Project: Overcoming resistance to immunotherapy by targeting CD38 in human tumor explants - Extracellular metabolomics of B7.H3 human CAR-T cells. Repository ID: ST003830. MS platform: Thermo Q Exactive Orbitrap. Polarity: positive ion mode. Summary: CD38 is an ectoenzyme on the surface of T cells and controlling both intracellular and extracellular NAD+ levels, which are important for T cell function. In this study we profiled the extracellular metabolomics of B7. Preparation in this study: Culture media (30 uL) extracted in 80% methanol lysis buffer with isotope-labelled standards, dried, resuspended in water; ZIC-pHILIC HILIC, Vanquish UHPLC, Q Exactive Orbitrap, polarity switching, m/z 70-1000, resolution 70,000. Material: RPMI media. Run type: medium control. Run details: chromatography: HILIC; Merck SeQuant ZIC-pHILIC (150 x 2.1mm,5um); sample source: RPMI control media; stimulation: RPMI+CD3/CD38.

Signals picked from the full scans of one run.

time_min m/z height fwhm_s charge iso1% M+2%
11.21 322.077 3.8e5 13 - - -
11.21 260.088 3.7e5 8 - - -
11.21 379.183 3.2e5 10 - - -
11.21 265.103 3.1e5 36 - - -
11.23 323.156 1.6e6 12 1 14 -
11.23 210.061 1.1e6 9 - - -
11.23 130.086 1.0e6 15 - - -
11.23 284.197 4.5e5 20 - - -
11.23 200.056 3.5e5 8 - - -
11.23 84.081 2.7e5 22 - - -
11.23 158.118 2.6e5 36 - - -
11.25 291.082 4.1e5 10 - - -
11.27 248.077 4.1e5 10 - - -
11.27 414.951 3.3e5 21 - - -
11.27 333.093 2.6e5 13 - - -
11.29 315.152 3.0e6 13 1 10 -
11.29 340.087 2.3e6 12 1 13 -
11.29 362.069 9.9e5 14 1 15 -
11.29 252.993 9.4e5 22 - - -
11.29 369.101 5.1e5 10 - - -
11.29 282.097 4.2e5 13 - - -
11.31 138.055 2.4e6 10 1 7 -
11.31 300.108 1.7e6 12 1 16 -
11.31 181.009 6.0e5 33 - - -
11.31 291.130 5.3e5 12 - - -
11.31 158.129 4.8e5 14 - - -
11.31 120.045 4.3e5 10 - - -
11.31 231.011 4.1e5 23 - - -
11.31 419.079 3.3e5 14 - - -
11.33 204.148 9.5e5 17 - - -
11.33 234.122 4.0e5 9 - - -
11.35 172.108 4.2e5 17 - - -
11.35 205.118 2.8e5 17 - - -
11.37 309.129 8.1e5 5 - - -
11.38 299.037 6.9e5 12 - - -
11.40 258.061 5.2e5 10 - - -
11.40 417.064 5.2e5 13 - - -
11.44 221.150 6.3e5 12 - - -
11.44 236.124 3.8e5 16 - - -
11.46 427.096 1.5e6 10 1 15 8
11.46 452.081 7.3e5 10 1 13 -
11.46 434.106 7.0e5 12 1 11 -
11.46 247.056 3.5e5 10 - - -
11.48 329.047 9.6e5 12 1 9 -
11.50 202.124 2.7e5 12 - - -
11.54 157.080 4.4e5 52 - - -
11.56 273.072 2.6e5 11 - - -
11.58 83.060 2.2e6 134 - - -
11.58 145.061 1.0e6 16 - - -
11.58 381.065 6.5e5 12 - - -
11.58 411.111 3.3e5 14 - - -
11.60 295.094 1.9e6 13 1 17 -
11.60 464.130 1.1e6 12 1 21 -
11.64 234.077 6.3e5 57 - - -
11.66 276.155 5.9e5 11 1 11 -
11.66 499.225 3.8e5 14 - - -
11.68 273.120 3.0e5 9 - - -
11.68 428.084 2.6e5 12 - - -
11.70 261.121 2.7e5 34 - - -
11.72 273.145 4.8e5 26 - - -
11.74 291.155 7.0e5 27 1 14 -
11.74 192.050 6.2e5 11 - - -
11.75 173.104 1.0e6 13 1 7 -
11.75 293.102 3.8e5 15 - - -
11.85 331.148 5.1e5 27 - - -
11.87 201.984 8.5e5 13 - - -
11.89 147.113 7.6e5 18 1 7 -
11.89 238.038 4.0e5 11 - - -
11.95 307.077 8.2e5 11 1 13 -
11.97 619.167 2.0e6 12 1 20 10
12.01 123.040 2.8e6 56 1 11 15
12.01 164.067 1.5e6 53 1 5 15
12.01 195.025 9.4e5 8 1 11 17
12.01 141.051 5.8e5 41 1 12 15
12.01 82.014 2.8e5 60 - - -
12.11 142.939 8.3e5 21 - - -
12.11 262.888 5.2e5 20 - - -
12.19 274.092 1.4e6 33 1 12 -
12.19 201.040 1.4e6 12 1 9 -
12.19 657.236 8.2e5 40 1 28 8
12.19 292.103 7.5e5 36 1 14 -
12.19 244.024 4.0e5 13 1 12 18
12.19 202.997 3.9e5 14 1 10 13
12.19 312.093 3.2e5 12 1 12 -
12.21 133.028 5.4e5 8 - - -
12.21 137.983 4.7e5 12 - - -
12.21 248.022 3.8e5 8 - - -
12.21 465.926 3.2e5 11 1 18 26
12.23 353.998 4.9e5 12 1 19 17
12.23 312.971 3.3e5 12 - - -
12.25 210.061 3.3e5 11 - - -
12.29 256.030 1.0e6 14 1 12 13
12.29 297.057 9.9e5 14 1 17 14
12.29 274.041 4.1e5 13 1 18 14
12.29 183.965 2.6e5 21 - - -
12.33 215.016 1.0e6 9 1 8 -
12.45 191.139 1.1e6 13 1 8 -
12.45 116.067 4.4e5 5 - - -
12.45 116.066 3.9e5 6 - - -
12.45 133.092 3.6e5 6 - - -
12.47 128.071 2.2e6 57 - - -
12.47 315.152 1.5e6 15 1 12 -
12.47 155.079 7.7e5 16 - - -
12.47 163.108 6.0e5 15 - - -
12.47 177.087 4.3e5 15 - - -
12.47 344.185 3.9e5 13 - - -
12.48 70.065 2.6e6 16 1 7 -
12.48 265.187 2.7e5 11 - - -
12.52 177.061 8.9e5 14 1 6 -
12.52 134.094 4.2e5 15 - - -
12.52 384.077 2.9e5 14 - - -
12.54 400.089 4.5e5 13 1 14 -
12.54 196.093 2.7e5 15 - - -
12.58 319.077 4.2e5 13 - - -
12.64 189.135 1.2e6 22 1 8 -
12.72 156.077 2.9e6 24 - - -
12.74 289.151 3.4e5 32 1 16 -
12.76 133.105 3.0e5 18 - - -
12.80 142.948 2.7e5 54 - - -
12.82 130.086 2.7e6 15 1 8 -
12.82 144.102 5.3e5 18 - - -
12.82 128.954 4.5e5 47 - - -
12.90 101.071 5.2e5 38 - - -
12.92 203.150 6.7e5 20 1 8 -
12.92 446.095 3.8e5 14 - - -
12.98 309.079 4.8e5 13 - - -
12.98 428.085 3.0e5 21 - - -
13.04 337.172 2.8e6 78 1 12 2
13.08 319.161 1.5e6 29 1 15 -
13.10 132.077 4.7e5 65 - - -
13.10 261.121 3.3e5 49 - - -
13.12 133.105 4.0e5 34 - - -
13.14 104.071 1.6e6 42 - - -
13.16 168.139 3.7e5 93 - - -
13.26 110.071 4.7e5 70 - - -
13.30 145.061 1.7e6 20 1 6 -
13.30 290.124 1.0e6 48 - - -
13.30 325.161 9.9e5 15 1 13 -
13.30 487.214 7.8e5 12 1 20 -
13.30 272.113 3.3e5 87 - - -
13.31 114.092 1.7e6 77 - - -
13.31 144.982 4.1e5 94 - - -
13.33 178.090 1.1e6 19 - - -
13.33 189.135 9.0e5 13 - - -
13.33 234.077 7.5e5 77 - - -
13.33 262.140 6.4e5 23 - - -
13.33 165.088 4.0e5 60 - - -
13.35 137.104 2.0e6 6 - - -
13.37 388.175 2.7e5 14 - - -
13.39 246.181 2.6e6 16 1 12 -
13.39 147.106 1.3e6 12 - - -
13.41 130.079 4.1e5 8 - - -
13.43 83.060 1.8e6 58 - - -
13.43 213.099 1.5e6 29 1 13 -
13.43 214.091 9.1e5 28 - - -
13.43 483.275 2.6e5 15 - - -
13.45 147.108 1.8e6 8 - - -
13.45 130.050 8.6e5 15 - - -
13.45 147.160 5.7e5 17 - - -
13.47 147.119 2.2e6 17 - - -
13.47 194.085 5.9e5 29 - - -
13.47 413.164 3.3e5 14 - - -
13.47 147.127 3.0e5 15 - - -
13.49 169.095 2.8e6 17 1 9 -
13.49 112.076 8.3e5 19 - - -
13.49 359.164 8.3e5 19 - - -
13.49 147.162 5.9e5 15 - - -
13.49 147.067 5.1e5 8 - - -
13.49 147.124 3.6e5 16 - - -
13.49 185.069 3.6e5 13 - - -
13.49 910.196 3.1e5 17 - - -
13.49 147.099 2.8e5 10 - - -
13.49 251.135 2.7e5 28 - - -
13.51 315.188 6.4e5 19 1 19 -
13.51 912.799 5.4e5 6 - - -
13.51 845.437 5.0e5 14 - - -
13.51 101.107 4.5e5 20 - - -
13.51 912.733 3.9e5 15 - - -
13.51 600.284 3.3e5 37 - - -
13.51 102.091 3.2e5 15 - - -
13.53 128.071 3.0e6 18 - - -
13.53 191.103 1.0e6 17 - - -
13.53 130.090 9.2e5 19 - - -
13.53 99.092 4.6e5 20 - - -
13.53 136.100 4.5e5 19 - - -
13.53 130.046 3.5e5 20 - - -
13.53 855.934 3.4e5 16 - - -
13.53 901.535 3.2e5 8 - - -
13.53 207.051 3.0e5 20 - - -
13.53 111.092 2.8e5 17 - - -
13.53 901.799 2.6e5 10 - - -
13.55 191.077 2.8e6 23 - - -
13.57 147.107 2.4e6 19 - - -
13.57 293.218 7.7e5 15 - - -
13.57 154.124 7.2e5 15 - - -
13.57 90.095 4.0e5 16 - - -
13.57 130.125 3.4e5 17 - - -
13.59 130.093 5.6e5 15 - - -
13.59 147.103 4.9e5 21 - - -
13.59 901.933 3.4e5 7 - - -
13.61 210.109 4.8e5 23 - - -
13.61 147.101 3.2e5 19 - - -
13.63 901.730 3.8e5 19 - - -
13.63 912.599 3.5e5 7 - - -
13.65 147.077 7.6e5 18 - - -
13.65 100.076 2.9e5 40 - - -
13.65 855.498 2.6e5 8 - - -
13.66 233.124 6.0e5 15 - - -
13.68 152.047 3.8e5 87 - - -
13.70 70.065 4.5e5 5 - - -
13.72 128.954 3.1e5 12 - - -
13.74 128.071 3.1e6 46 - - -
13.80 131.129 2.6e5 6 - - -
13.84 235.057 3.3e5 8 - - -
13.88 393.194 8.7e5 9 - - -
13.90 175.108 2.9e6 24 - - -
13.90 567.306 4.8e5 9 - - -
13.90 81.045 4.3e5 116 - - -
13.92 720.437 6.6e5 20 - - -
13.92 74.023 4.3e5 8 - - -
13.92 73.063 4.1e5 9 - - -
13.97 175.059 3.1e6 7 - - -
13.97 238.115 1.0e6 30 - - -
13.97 179.091 8.9e5 31 - - -
13.97 174.867 5.6e5 18 - - -
13.99 175.106 2.4e6 12 - - -
13.99 175.101 1.7e6 13 - - -
13.99 871.565 1.2e6 11 - - -
13.99 842.441 6.0e5 13 - - -
13.99 387.187 3.8e5 21 - - -
13.99 157.105 3.8e5 10 - - -
14.01 131.101 1.0e6 25 - - -
14.01 74.024 6.0e5 18 - - -
14.03 697.454 3.1e6 16 1 33 -
14.03 524.346 1.3e6 20 - - -
14.03 372.216 1.1e6 25 - - -
14.03 213.075 8.0e5 33 - - -
14.03 129.114 6.3e5 14 - - -
14.03 842.843 4.4e5 16 - - -
14.05 145.108 2.8e6 25 - - -
14.05 128.101 5.9e5 20 - - -
14.05 235.098 3.9e5 20 - - -
14.07 741.416 3.2e5 25 - - -
14.07 86.096 2.9e5 194 - - -
14.09 114.103 2.2e6 23 - - -
14.09 719.436 1.9e6 22 - - -
14.09 359.239 5.8e5 21 - - -
14.09 180.074 4.6e5 25 - - -
14.09 87.079 4.3e5 22 - - -
14.09 72.081 2.9e5 29 - - -
14.11 545.326 1.9e6 22 1 23 -
14.11 175.134 1.9e6 15 - - -
14.11 175.143 1.5e6 17 - - -
14.11 131.129 1.3e6 23 - - -
14.11 292.198 8.2e5 16 - - -
14.11 872.565 5.4e5 16 - - -
14.11 351.236 5.4e5 17 - - -
14.11 136.076 2.7e5 205 - - -
14.13 112.087 2.7e6 85 - - -
14.13 175.092 1.2e6 20 - - -
14.13 184.124 9.4e5 22 - - -
14.13 146.093 8.4e5 27 - - -
14.13 893.544 5.7e5 20 - - -
14.13 175.372 4.7e5 20 - - -
14.13 388.202 3.3e5 15 - - -
14.13 561.298 3.2e5 22 - - -
14.15 371.200 4.7e5 18 - - -
14.15 104.107 3.2e5 25 - - -
14.15 126.066 3.1e5 36 - - -
14.17 175.141 9.6e5 12 - - -
14.17 113.071 5.0e5 27 - - -
14.17 175.079 4.5e5 13 - - -
14.17 73.063 4.4e5 6 - - -
14.17 175.149 3.8e5 12 - - -
14.19 114.055 5.4e5 40 - - -
14.20 175.136 1.4e6 20 - - -
14.20 128.082 3.6e5 35 - - -
14.26 274.092 2.8e5 26 - - -
14.26 127.087 2.7e5 208 - - -
14.28 219.083 1.5e6 15 - - -
14.28 235.057 4.1e5 13 - - -
14.30 415.176 3.5e5 12 - - -
14.36 177.087 1.0e6 30 - - -
14.36 116.082 2.7e5 11 - - -
14.40 253.096 4.9e5 35 - - -
14.42 202.180 5.4e5 298 - - -
14.42 125.038 3.4e5 187 - - -
14.44 185.092 3.0e5 204 - - -
14.44 154.109 2.9e5 56 - - -
14.48 144.113 5.8e5 20 - - -
14.48 190.132 4.2e5 18 - - -
14.52 89.071 2.7e5 23 - - -
14.53 279.159 2.7e5 193 - - -
14.65 235.093 8.2e5 25 1 13 -
14.71 128.071 2.7e6 15 - - -
14.71 124.087 7.4e5 210 - - -
14.75 70.065 3.7e5 32 - - -
14.93 104.071 1.9e6 38 - - -
14.95 152.047 6.7e5 195 - - -
14.97 147.077 1.8e6 110 - - -
14.97 175.113 8.8e5 14 - - -
15.02 74.071 2.6e5 34 - - -
15.04 128.071 2.8e6 30 - - -
15.04 133.105 5.8e5 172 - - -
15.04 110.071 4.5e5 181 - - -
15.08 130.050 1.6e6 130 - - -
15.08 342.140 5.1e5 6 - - -
15.08 309.129 4.7e5 5 - - -
15.10 119.090 3.4e5 203 - - -
15.20 157.080 2.7e5 166 - - -
15.22 141.051 3.0e5 192 - - -
15.28 146.081 1.8e6 207 - - -
15.32 119.082 5.2e5 39 - - -
15.32 309.129 3.7e5 17 - - -
15.34 200.201 3.6e5 207 - - -
15.36 228.196 8.7e5 193 1 18 -
15.36 175.112 4.1e5 54 - - -
15.38 342.140 3.5e5 15 - - -
15.40 284.197 4.3e5 156 1 19 -
15.40 262.888 3.6e5 20 - - -
15.42 337.172 1.2e6 170 1 15 -
15.44 120.066 4.5e5 173 - - -
15.46 166.071 3.4e5 113 - - -
15.46 114.066 3.0e5 194 - - -
15.48 257.933 9.5e5 20 - - -
15.60 88.076 1.1e6 193 - - -
15.62 190.108 9.2e5 169 - - -
15.66 194.118 5.7e5 183 - - -
15.66 187.144 3.7e5 182 - - -
15.66 123.055 2.9e5 202 - - -
15.68 128.071 2.7e6 122 - - -
15.68 172.133 2.6e6 189 - - -
15.68 130.159 2.1e6 204 - - -
15.68 239.139 1.6e6 190 - - -
15.68 187.225 6.5e5 312 - - -
15.68 272.113 5.6e5 195 - - -
15.68 158.154 5.5e5 199 1 13 -
15.68 144.982 5.3e5 195 - - -
15.68 128.107 4.2e5 197 - - -
15.68 149.071 3.3e5 192 - - -
15.68 170.118 3.0e5 179 - - -
15.68 166.098 2.9e5 188 - - -
15.70 109.101 4.9e5 192 - - -
15.70 118.065 3.3e5 171 - - -
15.70 241.155 3.1e5 186 - - -
15.73 171.149 3.5e5 201 - - -
15.73 170.081 3.1e5 193 - - -
15.77 367.182 1.7e6 68 - - -
15.81 155.107 3.8e5 189 - - -
15.83 114.091 2.3e6 181 - - -
15.83 168.139 5.9e5 188 - - -
15.83 86.060 4.0e5 194 - - -
15.83 116.082 2.9e5 40 - - -
15.93 104.071 2.3e6 134 - - -
15.93 368.186 2.8e5 56 - - -
16.19 74.097 7.1e5 197 - - -
16.31 151.601 1.1e6 24 2 14 -
16.37 176.103 2.6e5 23 - - -
16.39 300.645 1.5e6 183 2 27 -
16.47 172.116 3.2e5 190 - - -
16.59 143.082 2.6e5 195 - - -
16.61 214.091 6.3e5 194 - - -
16.64 194.085 4.9e5 193 - - -
16.68 156.077 3.1e6 29 - - -
16.68 261.121 3.4e5 152 - - -
16.86 163.072 1.7e6 27 1 6 -
17.00 143.040 9.8e5 180 - - -
17.02 197.017 2.7e5 152 - - -
17.04 128.954 2.3e6 33 - - -
17.10 156.077 2.7e6 13 - - -
17.12 290.123 2.7e6 128 1 14 -
17.12 173.137 3.0e5 179 - - -
17.16 374.904 3.1e5 89 1 18 -
17.28 544.247 1.2e6 18 1 22 6
17.32 135.077 5.6e5 21 - - -
17.38 250.178 3.5e5 13 - - -
17.40 194.115 1.2e6 13 - - -
17.42 144.928 8.6e5 34 - - -
17.42 186.944 3.5e5 22 - - -
17.42 226.937 2.7e5 20 - - -
17.44 526.237 1.6e6 27 1 22 -
17.44 166.090 8.2e5 26 1 14 -
17.44 140.972 5.4e5 10 - - -
17.44 250.892 2.7e5 13 - - -
17.46 234.077 1.8e6 29 - - -
17.46 180.964 4.7e5 17 - - -
17.46 286.928 3.5e5 10 - - -
17.47 130.958 2.8e6 6 - - -
17.53 128.946 1.7e6 18 - - -
17.53 212.033 8.1e5 19 - - -
17.57 128.992 1.6e6 18 - - -
17.57 253.932 3.2e5 8 - - -
17.59 176.092 9.6e5 186 - - -
17.59 169.980 7.8e5 31 - - -
17.59 407.189 5.0e5 27 - - -
17.61 504.850 6.1e5 24 - - -
17.61 885.796 5.1e5 26 - - -
17.63 811.803 2.2e6 18 - - -
17.63 707.812 1.6e6 21 - - -
17.63 128.961 1.3e6 34 - - -
